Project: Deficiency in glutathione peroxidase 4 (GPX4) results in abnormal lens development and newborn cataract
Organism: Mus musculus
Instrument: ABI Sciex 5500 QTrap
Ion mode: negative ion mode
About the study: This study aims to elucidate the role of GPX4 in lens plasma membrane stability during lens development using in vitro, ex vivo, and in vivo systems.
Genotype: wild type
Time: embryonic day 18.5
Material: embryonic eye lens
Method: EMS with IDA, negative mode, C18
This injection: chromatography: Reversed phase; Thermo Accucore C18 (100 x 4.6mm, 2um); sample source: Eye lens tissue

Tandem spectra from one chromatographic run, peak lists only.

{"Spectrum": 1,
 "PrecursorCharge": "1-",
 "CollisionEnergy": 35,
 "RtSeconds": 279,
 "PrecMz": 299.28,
 "ms2": [[154.26, 100], [299.66, 38], [238.20, 23], [278.39, 16], [196.34, 10], [252.77, 10]]}

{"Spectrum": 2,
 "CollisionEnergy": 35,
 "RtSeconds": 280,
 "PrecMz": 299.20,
 "ms2": [[196.36, 100], [238.52, 99], [299.51, 72], [154.15, 28], [194.28, 14], [278.55, 12], [280.70, 11], [155.02, 7], [252.00, 6], [270.29, 6]]}

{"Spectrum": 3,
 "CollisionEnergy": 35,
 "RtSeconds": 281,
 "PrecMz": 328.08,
 "ms2": [[307.59, 100], [112.27, 69], [267.38, 31], [271.33, 29], [287.35, 23], [281.52, 22], [283.74, 13], [199.44, 10], [270.41, 9], [279.54, 9]]}

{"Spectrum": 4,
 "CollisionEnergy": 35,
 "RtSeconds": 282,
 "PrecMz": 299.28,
 "ms2": [[196.38, 100], [238.51, 88], [154.35, 45], [282.33, 3]]}

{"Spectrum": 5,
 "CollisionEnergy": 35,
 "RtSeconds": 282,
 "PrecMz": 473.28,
 "ms2": [[298.68, 100], [328.40, 100]]}

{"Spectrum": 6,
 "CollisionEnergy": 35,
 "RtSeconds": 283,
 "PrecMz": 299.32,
 "ms2": [[299.54, 100], [196.32, 50], [238.53, 20], [154.28, 16], [197.10, 1]]}

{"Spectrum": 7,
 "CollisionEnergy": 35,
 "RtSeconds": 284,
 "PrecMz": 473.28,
 "ms2": [[472.65, 100]]}

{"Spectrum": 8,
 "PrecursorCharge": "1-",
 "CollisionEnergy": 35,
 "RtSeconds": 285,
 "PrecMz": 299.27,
 "ms2": [[299.65, 100], [154.43, 37], [155.13, 13], [196.15, 5], [252.26, 5]]}

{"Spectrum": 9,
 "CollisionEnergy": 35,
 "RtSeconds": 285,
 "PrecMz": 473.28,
 "ms2": [[456.60, 100]]}

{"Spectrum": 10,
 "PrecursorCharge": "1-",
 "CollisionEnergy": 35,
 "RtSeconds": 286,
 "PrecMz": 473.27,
 "ms2": [[456.66, 100], [204.52, 37], [442.76, 33], [457.58, 32], [266.43, 19]]}

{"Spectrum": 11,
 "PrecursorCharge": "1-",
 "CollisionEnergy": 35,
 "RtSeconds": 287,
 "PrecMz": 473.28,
 "ms2": [[456.69, 100], [457.58, 57], [204.63, 36], [442.67, 21]]}

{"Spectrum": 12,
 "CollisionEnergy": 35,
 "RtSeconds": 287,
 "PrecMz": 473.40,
 "ms2": [[456.78, 100], [298.44, 67], [171.81, 57]]}
